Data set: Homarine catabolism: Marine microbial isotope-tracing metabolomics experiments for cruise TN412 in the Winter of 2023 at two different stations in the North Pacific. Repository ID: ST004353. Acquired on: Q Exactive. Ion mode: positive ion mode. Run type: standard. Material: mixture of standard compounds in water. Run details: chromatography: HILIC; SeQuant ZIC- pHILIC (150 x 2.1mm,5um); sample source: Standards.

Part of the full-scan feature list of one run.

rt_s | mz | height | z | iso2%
1483 | 114.092 | 4.7e5 | - | -
1485 | 128.954 | 6.7e5 | - | -
1486 | 119.082 | 3.8e5 | - | -
1488 | 186.944 | 3.6e5 | - | -
1489 | 120.973 | 3.3e5 | - | -
1489 | 96.958 | 3.0e5 | - | -
1496 | 158.027 | 2.6e6 | - | -
1496 | 95.050 | 1.3e6 | - | -
1496 | 74.097 | 4.9e5 | - | -
1497 | 231.116 | 3.3e6 | - | -
1497 | 60.045 | 9.7e5 | - | -
1497 | 114.092 | 5.1e5 | - | -
1497 | 83.061 | 3.0e5 | - | -
1497 | 93.022 | 2.7e5 | - | -
1497 | 84.056 | 2.7e5 | - | -
1498 | 98.072 | 2.2e6 | - | -
1498 | 179.093 | 6.8e5 | - | -
